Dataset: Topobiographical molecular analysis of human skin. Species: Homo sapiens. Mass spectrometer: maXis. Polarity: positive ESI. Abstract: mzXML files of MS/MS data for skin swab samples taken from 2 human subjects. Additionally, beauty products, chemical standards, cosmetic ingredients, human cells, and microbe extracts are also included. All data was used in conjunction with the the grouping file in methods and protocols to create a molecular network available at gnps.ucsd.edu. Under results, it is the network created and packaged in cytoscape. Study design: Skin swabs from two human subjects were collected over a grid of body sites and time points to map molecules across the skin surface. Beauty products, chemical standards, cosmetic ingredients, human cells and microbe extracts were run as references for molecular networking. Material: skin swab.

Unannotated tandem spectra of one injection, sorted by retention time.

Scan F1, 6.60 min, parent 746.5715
**>50%** 746.5621
**20-50%** 649.4469
**5-20%** 730.5356 729.5327 651.4566 650.4560 315.2875 207.0506
**<5%** 631.4359 582.3590 561.9157 484.3698 441.2827 198.0672 193.0102 181.0376 177.1109 161.1163

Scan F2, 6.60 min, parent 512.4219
**>50%** 495.3885
**20-50%** 496.3900 327.1999 257.2481 133.0864
**5-20%** 505.8638 497.3981 414.7685 406.7507 406.2513 328.2085 302.2813 301.2742 258.2560 221.1404 213.2194 177.1111 134.0877

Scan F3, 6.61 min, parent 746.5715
**>50%** 746.5618
**20-50%** 649.4496
**5-20%** 730.5378 729.5325 650.4557 283.2586 271.2692 265.1651 239.0876 133.0865
**<5%** 744.4570 646.5109 631.4505 440.2141 353.2260 326.6874 175.0948 153.1321

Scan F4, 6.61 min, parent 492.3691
**>50%** 492.3632 483.8501
**20-50%** 486.3283 484.3495 257.2456 177.1104 133.0857
**5-20%** 489.3318 486.9004 486.8370 485.3492 484.8514 395.2281 393.7523 392.7507 384.2363 345.7553 327.1968

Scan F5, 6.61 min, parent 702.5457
**>50%** 702.5364
**5-20%** 700.5168 687.5109 686.5163 685.5096 667.4715 629.0597 606.4397 605.4128 503.3012 427.1599 374.8880 365.1331 358.2320 315.2811 293.2027 265.1689 113.0593

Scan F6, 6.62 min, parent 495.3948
**>50%** 177.1120 133.0865
**20-50%** 395.2267 327.2020 301.2740 283.1796 257.2514 232.1267 221.1386 213.2210 188.1042
**5-20%** 486.3370 384.7450 384.2297 320.7636 298.1722 265.1682 117.0894

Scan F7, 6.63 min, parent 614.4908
**>50%** 614.4840
**20-50%** 597.4592
**5-20%** 598.4593 447.3719 415.2552 343.2118 283.2492 265.1694 129.0905 117.0909
**<5%** 495.2891 416.2622 361.2297 338.1144 315.2892 271.2697 221.1390 177.1120

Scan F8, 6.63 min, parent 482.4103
**>50%** 465.3784 283.1740
**20-50%** 482.4068 466.3821
**5-20%** 461.3011 450.2830 431.3135 384.2343 377.3253 284.1778 271.2663 265.1653 221.1390 177.1130 134.0870 133.0844 127.1527 124.0822

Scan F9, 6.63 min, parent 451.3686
**>50%** 451.3625
**20-50%** 442.3034
**5-20%** 442.8032 440.8282 440.3220 363.2978 362.7188 362.2233 351.7023 351.2012 302.2729 283.1775 265.1604 257.2489 232.1219 178.1165 177.1126 133.0846

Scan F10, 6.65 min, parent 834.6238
**>50%** 834.6165
**5-20%** 818.5862 817.5738
**<5%** 819.5890 738.4857 737.4952 685.8514 635.3819 417.9645 397.2391 283.2647 271.2005 265.1739 183.2108 177.1093 171.1034 167.1501 133.0883

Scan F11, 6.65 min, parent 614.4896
**>50%** 614.4831
**20-50%** 598.4564 597.4575
**5-20%** 415.2523 265.1663 177.1143
**<5%** 343.2055 283.2660 221.1380 219.1190 186.0826 183.2108 175.1055 173.1536 155.1042 133.0874 113.0636 103.0349

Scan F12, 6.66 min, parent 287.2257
**>50%** 111.1166
**5-20%** 285.2926 200.1764 199.1720 112.1204

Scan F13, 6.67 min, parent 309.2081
**>50%** 309.2039
**<5%** 307.1144 272.1675 243.0452 238.9065 222.1541 221.1558 199.1629 174.9899 155.0845 145.0947 135.0535 111.1181 111.0427

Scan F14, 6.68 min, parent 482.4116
**>50%** 465.3797 283.1750
**20-50%** 482.4069 466.3820 133.0864
**5-20%** 467.3796 421.3403 315.2939 285.1732 284.1801 272.2626 271.2656 265.1653 221.1336 177.1120 131.0746 110.1088
**<5%** 126.1148

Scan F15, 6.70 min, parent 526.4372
**>50%** 526.4329 509.4060 327.2011
**20-50%** 510.4089 133.0867
**5-20%** 524.4064 511.4148 428.7706 381.2551 328.2060 325.1953 315.2937 283.1745 240.1587 239.1453 221.1384 183.2083 177.1140

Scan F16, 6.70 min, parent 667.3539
**>50%** 664.4673 365.1354 325.1973
**20-50%** 665.4697 663.4622 366.1370 326.1982
**5-20%** 495.6744 437.2077 383.2297 303.1447 277.1327
**<5%** 438.2184 262.0815 221.1373 189.0041 163.1085 107.0860

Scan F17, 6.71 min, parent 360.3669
**>50%** 360.3625
**20-50%** 163.0758
**5-20%** 159.0290 105.0333
**<5%** 357.2987 303.2001 301.0127 298.1633 269.2984 268.3017 215.0880 193.1594 185.1319 165.0823 164.0755 133.1012 133.0829 91.0554

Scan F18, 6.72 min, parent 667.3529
**>50%** 664.4688 365.1345 325.1969
**20-50%** 665.4710 663.4709 366.1423 326.2003
**5-20%** 465.8902 461.8438 367.2124 367.1475 327.2052 235.9348 201.1232 171.1113 163.1492 160.9927 98.9730

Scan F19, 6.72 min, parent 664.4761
**>50%** 664.4705
**20-50%** 365.1326 325.1970
**5-20%** 661.5192 643.4821 430.2928 366.1399 355.2767 343.2351 337.1087 326.1992 178.1070 99.0561
**<5%** 518.0443 515.2921 306.8181 283.2493 197.1170

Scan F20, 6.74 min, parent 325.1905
**>50%** 285.2760 152.0592 100.0798
**20-50%** 311.2499 306.1813 268.0731 233.1884 223.1167 217.0410 215.0251 179.0609 168.0614 153.0658 145.0683 137.1409 108.0862

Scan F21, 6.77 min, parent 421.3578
**>50%** 239.1485 133.0850
**20-50%** 421.3536
**5-20%** 329.1558 273.0971 259.1532 240.1524 217.0329 199.0255 195.1251 185.0840 183.2078 179.1062 177.1106 165.1029 151.0953 139.0055 134.0894

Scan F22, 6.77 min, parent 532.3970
**>50%** 532.3902
**5-20%** 527.8785 511.3669 508.5182 494.3080 493.3448 451.2044 425.3215 404.2315 392.2183 299.2598 287.1915 255.2247 237.1428 215.0832 186.0964 105.0671 98.0673

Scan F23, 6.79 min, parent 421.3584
**>50%** 259.1532 239.1479 133.0863
**20-50%** 421.3575 361.2228 330.1617 302.1591 273.1000 240.1519 217.0325 213.0726 195.1276 186.0836 185.0812 177.1093 157.0140 139.0029 129.0191

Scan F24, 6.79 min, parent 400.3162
**>50%** 400.3105
**20-50%** 259.1529 185.0816
**5-20%** 269.1317 217.0345 213.0771 157.0123 139.0053 129.0171 111.0099
**<5%** 397.3020 329.1566 305.1562 299.9479 241.1766 186.0815 140.1138 133.1013

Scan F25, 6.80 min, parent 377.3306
**>50%** 195.1223 133.0855
**20-50%** 377.3295 177.1100
**5-20%** 375.3001 363.3417 363.3113 335.9518 279.2384 213.1107 196.1245 183.2110 167.1477 152.0982 151.1002 149.0643 141.1724 100.0818

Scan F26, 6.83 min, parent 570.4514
**>50%** 553.4311 371.2277
**20-50%** 554.4357
**5-20%** 555.4407 537.4318 372.2310 315.2850 309.1936 284.1791 283.1752 271.2656 265.1635 221.1380 213.2268 183.2073 177.1113 175.0951 133.0869

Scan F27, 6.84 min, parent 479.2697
**>50%** 465.3773 399.3077 283.1753
**5-20%** 466.3787 400.3127 315.2927 284.1799 239.1484 195.1232 183.2104 177.1114 133.0860
**<5%** 265.1601 250.2356 159.1188 141.0920 129.0963 127.1461

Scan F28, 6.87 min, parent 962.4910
**>50%** 962.4774
**20-50%** 875.3978 555.3154
**5-20%** 877.4007 876.4124 834.3968 730.3406 729.3152 661.2921 620.2552 601.2507 597.3293 579.3220 556.3173 538.3038 537.3073 501.2542 383.2051

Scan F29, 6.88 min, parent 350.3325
**>50%** 151.0968
**5-20%** 333.2986 321.1914 307.8604 264.1456 230.2075 201.1374 134.0986 133.0836 113.1383
**<5%** 348.2610 334.3067 299.2665 183.2123 152.0973 121.0296

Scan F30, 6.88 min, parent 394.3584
**>50%** 195.1226
**20-50%** 377.3267 133.0854
**5-20%** 378.3266 196.1232 183.2119 177.1115
**<5%** 217.1583 195.0909 175.0977 151.0945 148.0020

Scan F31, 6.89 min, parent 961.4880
**>50%** 961.4750
**5-20%** 876.4047 875.4097 874.4170 834.4160 833.4041 749.3424 661.2897 555.3092 538.3217 537.2968 516.1897 301.2079 275.1901 219.1139 181.1019 175.1162 111.0432

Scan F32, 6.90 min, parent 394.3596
**>50%** 377.3241 195.1230
**20-50%** 378.3276 133.0852
**5-20%** 379.3351 196.1255 183.2091 177.1114 151.0976
**<5%** 313.2523 312.8865 197.1258 157.1242 153.0903 144.9557 125.1320

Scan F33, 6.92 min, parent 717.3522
**>50%** 717.3473
**5-20%** 619.4229 481.2578 404.9671 322.8860 314.9508 311.1879 301.2197 271.1913 271.1188 262.0783 243.1474 207.0522 186.0990 133.0852 130.0976 129.0945 101.0587

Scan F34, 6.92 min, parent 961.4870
**>50%** 961.4755
**20-50%** 875.4057
**5-20%** 925.4175 833.4007 758.2943 619.2647 604.6727 603.2802 579.3148 525.2872 469.2451 452.2212 377.2285 366.1742 366.1476 261.0687 230.0868 193.0111

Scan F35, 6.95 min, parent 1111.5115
**>50%** 1111.5051
**5-20%** 1108.5575 1026.4489 1025.4478 984.4218 983.4402 811.3203 705.3495 590.3358 476.2026 471.0882 470.7129 371.1057 310.2227 261.0787 219.0930 207.1134 193.0156

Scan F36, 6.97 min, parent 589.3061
**>50%** 589.3007
**5-20%** 569.3791 551.3723 489.7341 480.7910 386.2674 366.1473 361.1957 305.2459 267.1554 261.1103 249.1548 239.0939 215.1237 186.1287 142.9392 136.0858 133.0920

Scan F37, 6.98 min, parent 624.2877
**>50%** 163.0761
**20-50%** 221.1155 105.0322
**5-20%** 607.2594 561.0675 491.2797 416.3118 369.1380 359.1997 350.2393 337.1074 324.2806 307.1517 261.1199 239.1306 222.1258 159.0887 151.1164

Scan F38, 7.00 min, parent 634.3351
**>50%** 513.3802 239.0939
**20-50%** 631.2336 630.2424 554.3771 516.8323 469.3602 392.1235 366.1704 337.1023 333.2294 283.1098 243.1438 221.1339 177.1081 163.0781 158.0923 101.0607

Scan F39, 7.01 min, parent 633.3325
**>50%** 633.3249
**5-20%** 631.4575 631.2494 630.2376 623.4244 622.9376 529.3651 513.3812 337.1120 285.2772 265.1082 239.0890 210.1174 177.1134
**<5%** 330.7536 327.7737 308.2407 145.0682

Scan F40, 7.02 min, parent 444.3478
**>50%** 442.3350 441.3400 423.3676 410.3340 346.2585 306.8948 274.6955 271.1417 238.0743 183.1087 179.1087 155.0325 154.0932 109.0266 105.0711

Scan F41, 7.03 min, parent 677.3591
**>50%** 677.3506
**20-50%** 365.1344
**5-20%** 559.4055 558.4000 557.4022 337.1023 265.1057 239.0872
**<5%** 654.0513 576.4141 575.4020 366.1424 338.1140 276.1505 243.1225 228.1757 215.1311 195.0610

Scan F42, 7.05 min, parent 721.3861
**>50%** 721.3782
**20-50%** 601.4272
**5-20%** 718.4518 620.4323 606.3554 603.4337 602.4348 557.4051 468.2319 466.6887 406.7292 403.4480 348.2033 338.1818 311.2901 297.1891 217.1230 119.0885

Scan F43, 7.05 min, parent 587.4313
**>50%** 587.4257
**5-20%** 585.9100 581.8601 581.3892 579.9140 579.4028 578.9064 536.8832 515.9827 480.8129 342.2045 317.7088 262.1177 259.1255 177.1110 146.1021 139.0543 134.0837

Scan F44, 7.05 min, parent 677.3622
**>50%** 675.4630 558.4052 557.4019 365.1360 337.1042
**20-50%** 675.4053 597.4562 576.4105 559.4053 522.6610 366.1383 335.1503 287.1474 271.2678 265.1093 155.0671 129.0858
**5-20%** 142.9340

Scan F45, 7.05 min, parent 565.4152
**>50%** 565.4106
**20-50%** 556.8997
**5-20%** 559.8697 559.3818 557.9042 557.4012 527.8738 516.8683 514.8622 333.1877 295.6932 253.0994 193.1207 189.1654 162.1172 146.0997 127.1483 102.0645

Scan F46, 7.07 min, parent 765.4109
**>50%** 765.4042
**20-50%** 645.4553
**5-20%** 685.5286 665.4785 664.4791 663.4722 647.4581 646.4755 577.5009 550.2137 445.2340 425.1406 410.0921 338.1159 276.2000 235.0164 193.0544 177.1107

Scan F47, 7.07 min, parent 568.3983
**>50%** 565.9136 565.4151 556.8960
**20-50%** 566.4126 559.3712 557.8995 557.4047 285.2772
**5-20%** 565.0446 561.6611 558.8423 558.3930 486.0190 322.1289 299.2353 231.1857 208.1334 134.0847

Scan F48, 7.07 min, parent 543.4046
**>50%** 543.3987
**20-50%** 535.3901 534.8854 133.0866
**5-20%** 537.3621 535.8873 522.7927 504.0575 497.8144 495.6033 494.8353 419.2295 378.2097 333.1830 283.1790 124.0866 121.0995 102.0645

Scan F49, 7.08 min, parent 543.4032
**>50%** 543.3969
**20-50%** 534.8821
**5-20%** 537.8643 537.3709 535.8857 535.3853 495.3443 494.8344 492.3566 133.0873
**<5%** 536.8859 532.8782 492.4791 459.2409 458.7937 428.7639 342.1971 135.0903

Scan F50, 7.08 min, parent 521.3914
**>50%** 521.3838 512.8708
**20-50%** 513.8736 513.3756
**5-20%** 516.3558 515.8528 514.3738 503.1072 493.3398 473.3148 472.8335 470.3458 435.3678 377.2187 344.1675 181.0108 144.1071 122.0619

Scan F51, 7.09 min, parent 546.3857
**>50%** 544.3960 543.8998 543.3978 534.8809
**20-50%** 537.8592 537.3622 536.9016
**5-20%** 536.3937 535.8828 535.3804 505.8624 495.3366 377.2244 327.7555 254.1379 243.1515 221.1343 208.1506

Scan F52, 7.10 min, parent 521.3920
**>50%** 521.3848 512.8724
**20-50%** 513.3741
**5-20%** 515.8543 515.3500 514.4123 514.3807 513.8708 470.8555 406.2373 377.2223 349.1871 133.0859
**<5%** 504.3789 472.8200 305.7568 232.1268 124.0822

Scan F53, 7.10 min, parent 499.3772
**>50%** 499.3717 493.3341 491.3565 490.8561
**20-50%** 493.8369 133.0857
**5-20%** 492.3539 491.8660 448.3441 393.2592 392.7448 369.2430 342.7011 329.3146 221.1461 177.0896 137.0640 102.0685

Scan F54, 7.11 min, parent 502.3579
**>50%** 499.8709 499.3695 493.3315 491.3617 490.8574
**20-50%** 493.8367 491.8580 133.0846
**5-20%** 500.3696 494.8419 485.3399 468.8429 421.1909 395.2344 393.2620 377.2110 285.2748 177.1118

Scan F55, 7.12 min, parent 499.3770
**>50%** 499.3709 493.3359 490.8590
**20-50%** 491.3593
**5-20%** 496.2974 494.3339 493.8394 491.8607 392.7451 377.2174 371.7881 329.3052 285.2796 276.1638 177.1075 177.0917 133.0862 102.0672

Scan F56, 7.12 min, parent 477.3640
**>50%** 477.3578 469.3450 468.8441
**20-50%** 471.8277 471.3254 469.8434
**5-20%** 475.1337 470.3564 460.3427 373.2108 371.2416 370.7352 246.1170 232.0657 231.0641 133.0862 105.0344 102.0658

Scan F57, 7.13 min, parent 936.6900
**>50%** 936.6818
**5-20%** 925.5263 919.6488 788.9225 765.9619 743.3132 691.6121 467.2934 459.3008 427.2053 392.1865 353.2112 329.3036 213.1687 193.0185 171.1425 147.1011 133.0830

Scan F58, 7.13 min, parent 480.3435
**>50%** 471.3219 469.3447 468.8435
**20-50%** 478.3567 477.8599 477.3582 471.8259 469.8474
**5-20%** 472.3278 470.3461 469.4115 373.2170 371.2430 370.7306 333.1873 276.1472 221.1381 133.0844

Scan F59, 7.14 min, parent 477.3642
**>50%** 477.3589 471.3235 469.3461 468.8451
**20-50%** 471.8214 469.8452
**5-20%** 472.3318 460.8232 437.2313 373.2066 371.2328 370.7346 362.2267 333.1899 330.2368 298.1625 265.1680 133.0885

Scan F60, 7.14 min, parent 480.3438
**>50%** 480.3382 477.3564 471.3211 469.3442 468.8471
**20-50%** 477.8564 471.8203 469.8494 425.3131 254.1377 133.0874
**5-20%** 472.3280 459.2924 440.2895 393.7946 362.7203 315.2225 252.1610

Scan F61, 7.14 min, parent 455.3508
**>50%** 449.3084 446.8316
**20-50%** 449.8127 447.8327 447.3300
**5-20%** 450.3131 439.3410 438.3273 377.2228 348.7236 340.2053 326.2924 298.1625 285.2740 265.1591 233.0709 230.1532 188.1072

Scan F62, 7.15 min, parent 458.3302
**>50%** 458.3265 449.8114 449.3100 447.3311 446.8273
**20-50%** 455.8505 455.3453 377.2089 295.6933 221.1462
**5-20%** 456.3522 450.3109 348.7179 340.2057 333.1915 285.2767 243.1567 210.1145

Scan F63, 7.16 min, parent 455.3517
**>50%** 455.3466 449.3074 446.8315
**20-50%** 449.8116 447.3315
**5-20%** 453.3323 450.3163 448.3400 447.8360 438.8175 424.7227 351.2041 340.7166 340.2143 325.2946 232.1299 177.1156 133.0858

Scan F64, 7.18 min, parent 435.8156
**>50%** 427.7972 427.2989
**20-50%** 428.3001 425.8176 425.3173 424.8165 416.3125 318.1976 232.1291
**5-20%** 433.3275 426.3244 421.3460 354.1515 329.6874 329.1906 318.7020 164.1154 142.9328

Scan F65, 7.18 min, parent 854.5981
**>50%** 854.5903
**20-50%** 850.6412
**5-20%** 852.4210 851.6266 851.5505 851.0400 850.4891 843.0272 620.4375 605.0045 451.3121 381.0412 301.1469 265.1231 253.8494 226.9429 212.9595 133.0839

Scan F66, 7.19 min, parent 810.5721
**>50%** 810.5638
**20-50%** 806.6125
**5-20%** 808.6099 808.5020 807.6129 790.5885 379.9592 344.2128 115.0551
**<5%** 498.3200 477.3312 353.2669 343.2238 331.3103 292.1923 211.1414 202.0347 163.1490

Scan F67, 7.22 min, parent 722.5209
**>50%** 722.5134
**5-20%** 720.6687 719.5547 719.5099 718.5533 718.4235 551.4277 471.9784 390.2442 365.1290 337.1081 312.2435 282.1331 255.1439 250.2339 223.1051 199.0872 141.1158

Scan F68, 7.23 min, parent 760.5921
**>50%** 760.5815
**5-20%** 746.5424 743.5530 722.4310 670.5886 616.9620 577.5142 526.8516 481.2843 447.3219 403.2647 367.1414 337.1044 255.1057 184.0701 174.9952 126.0657 125.0920

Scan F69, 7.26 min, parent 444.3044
**>50%** 347.3187
**20-50%** 348.3163
**5-20%** 440.7607 425.3275 364.3312 318.6698 255.0324 244.9237 237.2252 237.1793 207.1650 186.9786 151.0938 149.1360 141.1180 135.0811 133.0887 127.1505

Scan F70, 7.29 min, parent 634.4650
**>50%** 634.4565
**20-50%** 592.0763 534.8810 291.1908 284.2667 283.2659
**5-20%** 632.9301 623.8546 614.4600 594.9000 453.3392 337.1098 310.3139 259.1254 254.1378 243.1565 202.0970 110.0357

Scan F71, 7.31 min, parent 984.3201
**>50%** 579.1643 335.0916 105.0335
**20-50%** 580.1677 249.0753
**5-20%** 619.1626 581.1709 375.0831 371.1136 337.0902 336.0966 127.0396 109.0295 97.0285
**<5%** 582.1870 497.1192 231.0691 106.0352

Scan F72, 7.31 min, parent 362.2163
**>50%** 163.0765 105.0343
**20-50%** 250.0850 232.0771 204.0841
**5-20%** 360.3730 311.1654 251.0869 235.0803 203.0748 164.0819 151.0951 137.0453 106.0371

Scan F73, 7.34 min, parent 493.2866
**>50%** 479.3947
**20-50%** 413.3224 283.1749
**5-20%** 480.3964 285.2789 177.1133 133.0859
**<5%** 493.2857 415.3338 414.3297 265.1710 241.2443

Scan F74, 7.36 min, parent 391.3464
**>50%** 389.3982 388.3926 195.1220
**20-50%** 391.3436
**5-20%** 349.0571 297.3376 296.2661 295.2615 285.2737 273.2768 197.2251 182.1654 177.1121 144.0903 141.0730 133.0851 127.1482 117.0900
